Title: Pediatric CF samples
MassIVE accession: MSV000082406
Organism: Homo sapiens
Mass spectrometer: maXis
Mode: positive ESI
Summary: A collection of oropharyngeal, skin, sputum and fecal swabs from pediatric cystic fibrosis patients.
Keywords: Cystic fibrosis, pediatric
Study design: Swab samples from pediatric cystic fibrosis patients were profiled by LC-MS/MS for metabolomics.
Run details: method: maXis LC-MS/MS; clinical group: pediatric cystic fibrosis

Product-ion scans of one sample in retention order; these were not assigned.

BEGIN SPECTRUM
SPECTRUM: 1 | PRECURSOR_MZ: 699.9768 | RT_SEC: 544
|m/z|Relative|
|---:|---:|
|117.0933|46|
|175.1315|49|
|184.0727|53|
|367.0668|34|
|369.0785|44|
|389.2513|36|
|423.1266|28|
|425.1403|28|
|447.3020|24|
|479.1842|39|
|481.2041|39|
|505.3270|33|
|679.4518|38|
|699.9785|100|
END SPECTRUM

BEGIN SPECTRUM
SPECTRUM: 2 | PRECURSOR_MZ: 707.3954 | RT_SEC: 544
|m/z|Relative|
|---:|---:|
|111.0826|6|
|184.0734|50|
|185.0743|6|
|323.0933|8|
|337.1034|21|
|365.1351|51|
|366.1362|20|
|377.3201|7|
|401.2862|14|
|687.4772|8|
|688.4843|7|
|705.3827|77|
|705.4578|12|
|707.3976|100|
END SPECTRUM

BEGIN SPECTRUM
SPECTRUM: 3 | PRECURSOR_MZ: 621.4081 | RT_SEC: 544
|m/z|Relative|
|---:|---:|
|184.0698|8|
|279.0627|12|
|285.0261|8|
|295.2227|10|
|313.2325|26|
|319.1845|9|
|337.1022|88|
|338.1021|18|
|357.2577|40|
|381.3513|8|
|393.1988|11|
|567.2748|8|
|619.4103|18|
|621.4118|100|
END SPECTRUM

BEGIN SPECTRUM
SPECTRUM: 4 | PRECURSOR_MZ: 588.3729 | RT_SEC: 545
|m/z|Relative|
|---:|---:|
|190.9958|20|
|209.0090|45|
|219.0608|6|
|237.0014|100|
|238.0036|8|
|255.0105|74|
|256.0146|12|
|275.0872|6|
|306.2504|7|
|309.0560|6|
|311.0746|18|
|465.3012|6|
|585.4126|9|
|586.4343|9|
END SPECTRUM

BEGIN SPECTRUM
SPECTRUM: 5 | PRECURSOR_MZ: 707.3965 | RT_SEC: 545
|m/z|Relative|
|---:|---:|
|177.1108|10|
|184.0742|57|
|323.0816|8|
|337.1002|12|
|365.1353|60|
|366.1396|17|
|367.1394|9|
|377.3276|7|
|649.3215|7|
|651.3386|12|
|687.4706|6|
|688.4726|8|
|705.3755|44|
|707.3944|100|
END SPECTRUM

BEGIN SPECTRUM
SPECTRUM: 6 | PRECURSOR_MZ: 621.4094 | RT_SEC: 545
|m/z|Relative|
|---:|---:|
|146.9787|9|
|167.0349|15|
|239.0177|30|
|267.0135|14|
|267.0834|10|
|285.0233|14|
|313.2343|27|
|323.1456|10|
|337.1036|25|
|338.1018|13|
|351.1415|10|
|357.2550|9|
|619.4431|16|
|621.4097|100|
END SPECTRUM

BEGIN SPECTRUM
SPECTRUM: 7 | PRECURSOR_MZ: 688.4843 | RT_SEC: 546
|m/z|Relative|
|---:|---:|
|175.1303|90|
|233.1731|64|
|261.1125|38|
|337.1035|33|
|351.0695|24|
|407.3047|28|
|447.2848|24|
|483.3504|29|
|505.3283|26|
|528.4190|31|
|623.3462|32|
|685.4142|26|
|685.4662|100|
|686.4623|25|
END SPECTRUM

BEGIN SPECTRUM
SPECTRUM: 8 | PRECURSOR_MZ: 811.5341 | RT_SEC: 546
|m/z|Relative|
|---:|---:|
|98.9994|6|
|117.0938|6|
|147.0807|8|
|184.0729|100|
|185.0779|7|
|283.2612|9|
|338.1071|7|
|365.1304|14|
|366.1466|6|
|367.1107|10|
|466.3307|9|
|809.5329|8|
|809.5999|7|
|811.5272|76|
END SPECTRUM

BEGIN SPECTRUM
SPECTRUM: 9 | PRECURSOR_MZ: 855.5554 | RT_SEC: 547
|m/z|Relative|
|---:|---:|
|269.1972|10|
|283.2656|27|
|293.2140|14|
|309.2769|11|
|365.1527|10|
|513.3502|11|
|553.3273|10|
|577.5257|20|
|678.5939|11|
|852.5452|11|
|853.4679|14|
|853.5526|16|
|853.6147|12|
|855.5524|100|
END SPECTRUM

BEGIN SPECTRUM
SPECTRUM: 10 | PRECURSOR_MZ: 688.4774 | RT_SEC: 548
|m/z|Relative|
|---:|---:|
|115.0751|84|
|117.0923|47|
|175.1310|40|
|227.1287|100|
|277.2096|41|
|337.1088|82|
|351.0688|47|
|425.1425|60|
|449.3210|64|
|571.4059|73|
|685.4518|55|
|685.4781|64|
|685.5289|45|
|686.4667|50|
END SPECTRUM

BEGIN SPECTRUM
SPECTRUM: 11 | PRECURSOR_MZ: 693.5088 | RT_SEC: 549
|m/z|Relative|
|---:|---:|
|115.0747|100|
|117.0897|63|
|157.1247|34|
|173.1183|25|
|175.1294|38|
|231.1574|25|
|233.1752|22|
|289.1989|14|
|291.2120|27|
|387.2317|47|
|505.3314|15|
|563.3739|15|
|691.3680|35|
|691.4384|56|
END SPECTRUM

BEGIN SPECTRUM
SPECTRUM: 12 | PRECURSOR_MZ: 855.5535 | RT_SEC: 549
|m/z|Relative|
|---:|---:|
|283.2630|40|
|327.2239|14|
|332.0188|11|
|337.1009|11|
|384.3685|9|
|427.1475|11|
|493.3389|12|
|505.3542|10|
|559.1653|9|
|573.3277|10|
|801.5290|9|
|853.4435|25|
|853.5407|12|
|855.5632|100|
END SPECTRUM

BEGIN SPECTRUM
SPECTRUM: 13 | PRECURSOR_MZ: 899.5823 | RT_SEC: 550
|m/z|Relative|
|---:|---:|
|125.0575|11|
|127.1104|14|
|133.0845|19|
|137.0942|12|
|163.1045|12|
|189.1306|12|
|201.1096|13|
|213.1115|14|
|283.2599|20|
|293.2152|14|
|465.2719|12|
|595.3424|100|
|596.3432|27|
|897.5696|15|
END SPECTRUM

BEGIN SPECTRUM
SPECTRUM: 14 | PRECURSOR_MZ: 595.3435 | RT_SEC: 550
|m/z|Relative|
|---:|---:|
|199.1329|1|
|239.0112|1|
|257.0296|3|
|258.0370|2|
|259.0319|2|
|421.3411|1|
|465.2067|6|
|483.2297|2|
|484.2175|1|
|493.2786|1|
|521.2720|1|
|539.2786|20|
|540.2839|4|
|595.3437|100|
END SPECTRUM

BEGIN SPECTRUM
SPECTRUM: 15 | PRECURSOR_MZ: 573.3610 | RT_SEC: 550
|m/z|Relative|
|---:|---:|
|139.0361|3|
|165.0157|6|
|171.0325|3|
|183.0299|15|
|185.0338|3|
|193.0114|2|
|211.0239|9|
|212.0241|3|
|239.0166|23|
|240.0229|5|
|257.0279|100|
|258.0309|11|
|571.3885|4|
|571.4308|4|
END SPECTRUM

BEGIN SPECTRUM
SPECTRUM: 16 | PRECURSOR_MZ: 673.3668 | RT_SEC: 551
|m/z|Relative|
|---:|---:|
|293.0297|3|
|321.0204|2|
|331.0982|2|
|407.2018|33|
|408.2087|13|
|487.1701|4|
|499.2401|2|
|543.2277|4|
|544.2260|2|
|599.2985|3|
|617.3043|12|
|618.3022|5|
|671.4538|4|
|673.3663|100|
END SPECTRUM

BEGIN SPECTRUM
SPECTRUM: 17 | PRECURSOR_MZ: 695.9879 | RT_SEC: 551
|m/z|Relative|
|---:|---:|
|115.0781|100|
|117.0917|33|
|166.1251|31|
|175.1308|49|
|185.1136|29|
|186.1230|35|
|233.1713|59|
|249.1656|34|
|291.2161|39|
|347.2386|28|
|349.2491|37|
|388.2416|29|
|445.2817|30|
|503.3203|31|
END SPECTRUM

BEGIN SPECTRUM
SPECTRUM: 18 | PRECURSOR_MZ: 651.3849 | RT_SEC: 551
|m/z|Relative|
|---:|---:|
|207.0058|17|
|250.9943|15|
|260.9822|13|
|269.0007|8|
|278.9896|100|
|279.9921|14|
|296.9986|30|
|335.0523|19|
|336.0565|7|
|337.1028|66|
|353.0662|11|
|409.1351|9|
|465.1839|9|
|649.4415|7|
END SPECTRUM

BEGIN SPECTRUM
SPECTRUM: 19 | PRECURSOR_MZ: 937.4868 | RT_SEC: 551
|m/z|Relative|
|---:|---:|
|133.0842|5|
|209.1115|4|
|215.1108|4|
|232.0933|4|
|283.2598|11|
|365.1414|5|
|366.1169|3|
|509.2472|4|
|595.3448|100|
|596.3444|42|
|597.3442|10|
|607.3585|4|
|691.6932|4|
|935.5900|5|
END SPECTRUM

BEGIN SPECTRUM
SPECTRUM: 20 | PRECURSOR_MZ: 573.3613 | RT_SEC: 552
|m/z|Relative|
|---:|---:|
|153.0185|5|
|165.0177|19|
|171.0277|56|
|183.0290|24|
|193.0143|15|
|211.0226|28|
|212.0241|12|
|225.0012|6|
|229.0343|5|
|239.0183|24|
|240.0174|9|
|243.0108|11|
|257.0285|100|
|337.1042|7|
END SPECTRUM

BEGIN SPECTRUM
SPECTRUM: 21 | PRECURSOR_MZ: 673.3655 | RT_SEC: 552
|m/z|Relative|
|---:|---:|
|149.0544|3|
|163.0718|3|
|279.1227|5|
|306.0675|2|
|333.1323|3|
|337.1029|3|
|407.2018|38|
|408.2043|6|
|487.1617|4|
|543.2321|6|
|571.3022|3|
|617.2963|9|
|671.4626|4|
|673.3671|100|
END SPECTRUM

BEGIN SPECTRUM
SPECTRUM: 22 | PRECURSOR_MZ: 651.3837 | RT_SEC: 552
|m/z|Relative|
|---:|---:|
|207.0028|17|
|232.9875|10|
|250.9944|10|
|261.0485|8|
|278.9888|100|
|296.9991|13|
|335.0462|19|
|337.1034|48|
|338.1088|11|
|353.0573|14|
|409.1203|13|
|465.1769|7|
|521.2531|6|
|581.3184|6|
END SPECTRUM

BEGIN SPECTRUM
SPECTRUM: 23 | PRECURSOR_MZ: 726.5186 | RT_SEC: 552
|m/z|Relative|
|---:|---:|
|117.0903|70|
|157.1195|41|
|175.1333|94|
|176.1386|28|
|233.1727|100|
|244.1629|25|
|291.2142|35|
|337.2704|25|
|389.2498|37|
|407.2982|21|
|447.2897|35|
|723.3763|26|
|723.4824|33|
|726.5179|33|
END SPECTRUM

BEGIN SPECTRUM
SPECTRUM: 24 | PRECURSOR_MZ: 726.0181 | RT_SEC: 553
|m/z|Relative|
|---:|---:|
|117.0912|100|
|157.1229|25|
|166.1245|26|
|175.1322|82|
|186.1236|25|
|233.1757|86|
|291.2166|50|
|389.2516|21|
|447.2918|31|
|563.3780|26|
|621.4200|23|
|679.4594|20|
|723.4736|22|
|724.4740|27|
END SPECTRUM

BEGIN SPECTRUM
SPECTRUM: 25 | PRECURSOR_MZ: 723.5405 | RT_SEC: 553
|m/z|Relative|
|---:|---:|
|117.0906|58|
|157.1243|17|
|175.1318|100|
|184.0727|23|
|186.1222|35|
|233.1734|74|
|234.1737|18|
|291.2162|41|
|349.2589|23|
|367.2650|15|
|447.2885|16|
|542.4402|38|
|543.4434|18|
|721.3773|58|
END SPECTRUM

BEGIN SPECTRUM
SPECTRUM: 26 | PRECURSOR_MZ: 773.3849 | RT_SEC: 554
|m/z|Relative|
|---:|---:|
|105.0715|5|
|132.0706|5|
|133.0878|12|
|135.1175|6|
|184.0730|100|
|373.2317|6|
|461.2911|8|
|478.3781|5|
|487.1658|5|
|717.3258|7|
|769.4876|6|
|770.6095|7|
|771.5363|8|
|773.3843|93|
END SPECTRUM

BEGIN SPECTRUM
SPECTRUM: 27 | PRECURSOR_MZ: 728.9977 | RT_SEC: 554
|m/z|Relative|
|---:|---:|
|117.0912|22|
|157.1193|18|
|175.1322|21|
|184.0736|16|
|186.1249|18|
|215.1441|17|
|233.1742|30|
|313.2018|15|
|389.2473|22|
|447.2891|16|
|563.3719|17|
|679.4534|18|
|726.4806|30|
|728.9955|100|
END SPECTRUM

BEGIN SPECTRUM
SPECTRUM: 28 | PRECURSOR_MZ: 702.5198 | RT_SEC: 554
|m/z|Relative|
|---:|---:|
|117.0928|10|
|184.0732|57|
|233.1756|9|
|339.2910|23|
|364.2599|12|
|367.0605|10|
|369.0741|12|
|425.1418|19|
|524.4231|9|
|540.4608|86|
|541.4625|31|
|542.4407|100|
|543.4371|13|
|687.4774|12|
END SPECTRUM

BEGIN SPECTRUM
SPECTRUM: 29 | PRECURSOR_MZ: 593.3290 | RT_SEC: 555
|m/z|Relative|
|---:|---:|
|167.0358|7|
|183.0276|8|
|199.1319|19|
|239.0165|16|
|257.0309|49|
|258.0332|20|
|259.0312|8|
|463.1956|10|
|481.2062|11|
|537.2636|19|
|538.2651|7|
|539.2761|13|
|591.3870|31|
|593.3293|100|
END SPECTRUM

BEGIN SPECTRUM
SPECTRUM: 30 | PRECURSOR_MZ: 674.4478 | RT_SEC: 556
|m/z|Relative|
|---:|---:|
|223.0596|22|
|251.1270|19|
|277.0709|53|
|279.1217|46|
|295.0834|22|
|305.0644|100|
|323.0741|79|
|333.1302|20|
|351.1422|29|
|379.1373|57|
|380.1369|18|
|407.2015|71|
|435.2035|39|
|671.4738|32|
END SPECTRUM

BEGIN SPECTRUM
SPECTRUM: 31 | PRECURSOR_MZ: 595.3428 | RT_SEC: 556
|m/z|Relative|
|---:|---:|
|93.0731|9|
|107.0483|8|
|148.9186|10|
|199.1317|10|
|217.0068|10|
|239.1485|9|
|310.3008|10|
|407.2056|9|
|481.1964|10|
|537.2576|15|
|539.2778|19|
|593.3323|41|
|593.4023|13|
|595.3400|100|
END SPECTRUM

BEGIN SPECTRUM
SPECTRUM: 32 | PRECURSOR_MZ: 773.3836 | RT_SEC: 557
|m/z|Relative|
|---:|---:|
|86.0999|12|
|133.0998|11|
|184.0711|90|
|185.0773|9|
|315.0952|12|
|488.1620|12|
|671.3074|11|
|699.3080|13|
|707.3514|8|
|717.3431|10|
|769.5252|11|
|770.5521|13|
|771.5022|27|
|773.3821|100|
END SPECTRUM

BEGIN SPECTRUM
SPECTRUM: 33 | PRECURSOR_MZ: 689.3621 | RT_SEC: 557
|m/z|Relative|
|---:|---:|
|184.0748|10|
|197.0032|14|
|395.2004|10|
|423.2063|16|
|479.2621|59|
|497.2709|13|
|553.4213|12|
|599.3735|11|
|633.2990|20|
|685.4785|13|
|686.4791|10|
|687.4114|62|
|687.4945|57|
|689.3607|100|
END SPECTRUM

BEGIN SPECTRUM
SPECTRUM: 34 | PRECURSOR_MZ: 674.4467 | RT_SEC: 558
|m/z|Relative|
|---:|---:|
|277.0691|16|
|295.0839|35|
|305.0625|87|
|323.0743|100|
|324.0786|26|
|333.1328|31|
|339.0721|29|
|351.1438|18|
|379.1403|36|
|389.1745|23|
|407.2048|20|
|435.1968|41|
|671.4596|23|
|672.4623|16|
END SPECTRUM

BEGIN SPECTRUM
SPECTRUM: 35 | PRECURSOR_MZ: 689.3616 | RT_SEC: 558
|m/z|Relative|
|---:|---:|
|169.0173|10|
|197.0067|12|
|215.0166|10|
|233.0277|8|
|289.0912|7|
|423.1944|16|
|479.2584|65|
|480.2592|10|
|497.2688|34|
|498.2807|10|
|633.2949|11|
|687.4241|29|
|687.5117|17|
|689.3647|100|
END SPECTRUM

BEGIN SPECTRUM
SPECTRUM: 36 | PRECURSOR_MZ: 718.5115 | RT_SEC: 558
|m/z|Relative|
|---:|---:|
|99.0794|18|
|115.0739|21|
|117.0902|15|
|157.1219|23|
|184.0739|100|
|233.1705|15|
|307.1134|15|
|331.2028|15|
|556.4484|33|
|557.4559|15|
|563.3735|23|
|577.5145|27|
|621.4175|16|
|715.5124|18|
END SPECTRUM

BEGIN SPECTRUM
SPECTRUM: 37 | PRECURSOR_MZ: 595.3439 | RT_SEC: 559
|m/z|Relative|
|---:|---:|
|133.0875|4|
|139.1126|2|
|157.1237|4|
|187.1096|3|
|193.1191|2|
|199.1333|6|
|257.0290|2|
|275.2029|2|
|409.1523|3|
|483.2275|2|
|539.2792|15|
|540.2845|5|
|593.4012|5|
|595.3452|100|
END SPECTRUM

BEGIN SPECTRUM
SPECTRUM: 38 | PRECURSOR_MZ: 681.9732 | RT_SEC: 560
|m/z|Relative|
|---:|---:|
|157.1237|10|
|169.0134|8|
|175.1362|8|
|215.0168|25|
|253.0726|8|
|271.0817|29|
|289.0895|26|
|337.1005|18|
|365.1325|42|
|366.1376|16|
|401.2189|21|
|457.2835|10|
|679.4002|100|
|680.4054|38|
END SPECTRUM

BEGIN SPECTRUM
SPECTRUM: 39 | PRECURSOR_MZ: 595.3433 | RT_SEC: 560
|m/z|Relative|
|---:|---:|
|117.0915|2|
|257.0285|2|
|258.0249|3|
|309.2780|6|
|310.2870|2|
|465.2069|4|
|483.2241|4|
|522.2880|2|
|539.2839|11|
|540.2817|6|
|593.3133|2|
|593.4124|3|
|593.4816|1|
|595.3424|100|
END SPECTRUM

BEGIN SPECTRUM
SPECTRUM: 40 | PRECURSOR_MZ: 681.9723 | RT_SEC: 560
|m/z|Relative|
|---:|---:|
|157.1229|15|
|203.1250|18|
|271.0800|22|
|281.1367|15|
|299.1443|19|
|345.1558|14|
|365.1330|60|
|366.1431|15|
|401.2135|36|
|437.3317|13|
|509.4024|17|
|662.6129|13|
|679.3990|100|
|680.4069|29|
END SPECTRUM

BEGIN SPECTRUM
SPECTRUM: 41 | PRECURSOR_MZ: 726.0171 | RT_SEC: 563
|m/z|Relative|
|---:|---:|
|115.0761|65|
|117.0926|42|
|175.1332|90|
|185.1164|43|
|214.1376|43|
|231.1593|38|
|233.1739|100|
|291.2179|49|
|349.2550|39|
|361.2675|36|
|503.3141|53|
|723.3892|76|
|723.4799|67|
|724.4648|38|
END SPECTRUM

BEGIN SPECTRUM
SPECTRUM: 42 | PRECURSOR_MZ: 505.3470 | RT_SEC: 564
|m/z|Relative|
|---:|---:|
|93.0714|7|
|105.0698|7|
|133.0999|7|
|135.1107|6|
|143.0513|6|
|143.1135|8|
|195.0922|7|
|379.2573|7|
|447.3365|6|
|485.3485|6|
|490.3707|8|
|502.4998|6|
|503.3446|7|
|505.3446|100|
END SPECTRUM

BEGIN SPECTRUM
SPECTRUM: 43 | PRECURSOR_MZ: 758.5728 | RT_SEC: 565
|m/z|Relative|
|---:|---:|
|143.1086|6|
|157.1257|4|
|184.0733|100|
|185.0748|7|
|233.1714|4|
|243.2079|6|
|260.2346|9|
|300.2859|8|
|560.4969|7|
|755.4360|4|
|755.5696|8|
|756.4348|5|
|756.5848|6|
|758.5654|6|
END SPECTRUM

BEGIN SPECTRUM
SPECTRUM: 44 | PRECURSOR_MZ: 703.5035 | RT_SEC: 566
|m/z|Relative|
|---:|---:|
|184.0745|57|
|275.0542|13|
|321.0590|41|
|322.0649|19|
|339.2899|25|
|361.1549|20|
|367.0618|18|
|476.2379|23|
|540.4536|13|
|650.3162|14|
|701.3643|15|
|701.4266|14|
|701.5072|23|
|703.4980|100|
END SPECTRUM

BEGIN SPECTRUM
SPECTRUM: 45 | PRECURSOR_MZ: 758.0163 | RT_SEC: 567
|m/z|Relative|
|---:|---:|
|118.0884|12|
|184.0730|100|
|186.1185|14|
|215.1439|12|
|233.1740|13|
|389.2550|23|
|447.2898|12|
|560.5037|13|
|563.3687|13|
|621.4188|12|
|722.5547|11|
|754.5401|19|
|755.5494|26|
|758.0107|66|
END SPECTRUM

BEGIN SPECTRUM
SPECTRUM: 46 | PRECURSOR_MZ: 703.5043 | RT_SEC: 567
|m/z|Relative|
|---:|---:|
|117.0970|15|
|175.1342|16|
|184.0738|100|
|321.0556|25|
|339.2867|44|
|364.2616|28|
|367.0655|30|
|423.1271|31|
|554.2671|19|
|563.3521|16|
|701.3658|43|
|701.4491|18|
|701.5067|42|
|703.5052|75|
END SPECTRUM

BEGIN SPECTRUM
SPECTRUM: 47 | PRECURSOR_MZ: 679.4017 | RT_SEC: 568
|m/z|Relative|
|---:|---:|
|84.0801|10|
|251.1223|15|
|321.0583|23|
|337.1073|13|
|351.1636|12|
|355.2798|10|
|365.1303|43|
|366.1371|13|
|598.2448|10|
|621.3655|9|
|622.3259|13|
|677.3855|89|
|677.4665|10|
|679.3938|100|
END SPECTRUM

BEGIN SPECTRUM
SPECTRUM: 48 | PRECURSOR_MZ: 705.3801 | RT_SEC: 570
|m/z|Relative|
|---:|---:|
|184.0749|66|
|339.2850|15|
|361.1573|20|
|365.1389|17|
|375.1777|7|
|447.2031|10|
|476.2399|21|
|563.3780|8|
|649.3154|15|
|702.4755|11|
|702.9691|9|
|703.4422|15|
|703.4918|23|
|705.3813|100|
END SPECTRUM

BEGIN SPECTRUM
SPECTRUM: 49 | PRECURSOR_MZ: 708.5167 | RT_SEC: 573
|m/z|Relative|
|---:|---:|
|117.0937|23|
|163.0993|23|
|184.0750|56|
|261.1650|37|
|279.1778|27|
|365.1337|67|
|496.8439|24|
|705.3846|100|
|705.4930|36|
|706.1304|29|
|706.3862|36|
|706.4328|24|
|706.4882|35|
|706.5397|22|
END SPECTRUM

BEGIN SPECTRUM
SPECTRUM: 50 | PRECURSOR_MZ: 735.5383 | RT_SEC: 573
|m/z|Relative|
|---:|---:|
|117.0928|10|
|137.1051|11|
|144.0730|9|
|155.1015|10|
|158.1238|8|
|175.1276|11|
|184.0731|100|
|279.2265|8|
|453.2413|8|
|732.4339|20|
|732.5591|26|
|733.4501|18|
|733.5398|11|
|733.5883|9|
END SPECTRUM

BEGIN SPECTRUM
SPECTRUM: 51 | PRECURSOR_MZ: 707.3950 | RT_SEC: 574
|m/z|Relative|
|---:|---:|
|184.0719|5|
|295.0096|5|
|296.0077|2|
|314.0204|2|
|365.1330|2|
|505.2761|2|
|521.2001|2|
|577.2634|7|
|595.2720|3|
|651.3358|15|
|652.3386|5|
|653.3377|2|
|705.3828|3|
|707.3972|100|
END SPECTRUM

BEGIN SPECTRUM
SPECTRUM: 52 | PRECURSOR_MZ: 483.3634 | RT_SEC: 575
|m/z|Relative|
|---:|---:|
|95.0871|7|
|97.0616|5|
|123.0757|6|
|133.1019|4|
|137.1366|5|
|147.1149|5|
|210.1015|6|
|224.0648|5|
|224.1390|7|
|249.1061|6|
|329.2449|4|
|480.4691|5|
|481.3508|18|
|483.3671|100|
END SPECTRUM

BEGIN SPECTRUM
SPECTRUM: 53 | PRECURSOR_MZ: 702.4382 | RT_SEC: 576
|m/z|Relative|
|---:|---:|
|184.0728|12|
|223.0236|31|
|249.0014|18|
|267.0137|15|
|276.9976|8|
|295.0074|100|
|296.0134|14|
|313.0175|77|
|314.0203|10|
|333.0381|5|
|369.0797|20|
|425.1404|11|
|447.2881|7|
|702.4467|10|
END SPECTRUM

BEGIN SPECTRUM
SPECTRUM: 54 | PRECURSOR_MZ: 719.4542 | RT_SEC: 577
|m/z|Relative|
|---:|---:|
|184.0744|65|
|236.9998|40|
|264.9975|28|
|283.0044|56|
|305.0406|32|
|311.0048|47|
|333.0364|100|
|367.1374|28|
|389.0923|37|
|423.2039|36|
|525.2723|37|
|575.2919|37|
|717.4892|25|
|719.4593|83|
END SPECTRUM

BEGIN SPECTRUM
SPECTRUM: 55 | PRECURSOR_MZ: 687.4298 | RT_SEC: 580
|m/z|Relative|
|---:|---:|
|207.0283|9|
|221.0060|11|
|223.0215|13|
|225.0396|12|
|249.0010|12|
|251.0159|11|
|295.0079|36|
|297.0237|100|
|298.0227|20|
|301.0193|15|
|313.0182|35|
|315.0332|88|
|323.0752|9|
|687.4286|10|
END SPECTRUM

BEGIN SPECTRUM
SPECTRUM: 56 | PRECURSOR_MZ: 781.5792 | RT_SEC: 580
|m/z|Relative|
|---:|---:|
|117.0906|69|
|175.1313|100|
|184.0728|52|
|233.1719|46|
|251.1854|20|
|291.2211|30|
|302.2045|18|
|349.2549|31|
|447.2879|18|
|505.3308|19|
|616.4584|19|
|679.4602|21|
|779.4531|96|
|779.5680|28|
END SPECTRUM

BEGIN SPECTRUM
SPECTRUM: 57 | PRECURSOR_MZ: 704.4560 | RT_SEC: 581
|m/z|Relative|
|---:|---:|
|223.0223|8|
|225.0383|15|
|249.0027|15|
|267.0130|13|
|295.0073|28|
|297.0233|85|
|298.0256|16|
|313.0165|20|
|315.0338|100|
|316.0338|12|
|323.0762|8|
|371.0956|24|
|427.1581|13|
|651.3335|10|
END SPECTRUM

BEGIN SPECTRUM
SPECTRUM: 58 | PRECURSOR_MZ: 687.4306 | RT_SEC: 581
|m/z|Relative|
|---:|---:|
|223.0242|12|
|225.0364|26|
|229.0358|10|
|249.0058|8|
|251.0196|13|
|267.0145|6|
|295.0047|9|
|297.0235|100|
|298.0255|10|
|301.0181|7|
|315.0330|73|
|316.0394|11|
|371.0947|13|
|427.1583|7|
END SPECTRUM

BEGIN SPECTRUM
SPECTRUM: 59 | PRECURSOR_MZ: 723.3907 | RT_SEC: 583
|m/z|Relative|
|---:|---:|
|184.0721|1|
|333.0357|3|
|337.1031|3|
|413.2643|1|
|424.2043|2|
|521.2673|1|
|555.1970|1|
|593.2610|1|
|611.2717|4|
|612.2696|2|
|667.3295|14|
|668.3306|4|
|721.4138|4|
|723.3909|100|
END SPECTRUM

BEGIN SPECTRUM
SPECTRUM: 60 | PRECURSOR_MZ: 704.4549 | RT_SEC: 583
|m/z|Relative|
|---:|---:|
|225.0379|15|
|249.0026|11|
|267.0119|12|
|295.0069|22|
|297.0230|100|
|298.0273|14|
|313.0196|16|
|315.0336|93|
|316.0358|9|
|333.0420|10|
|337.1064|9|
|371.0953|23|
|427.1607|11|
|651.3329|8|
END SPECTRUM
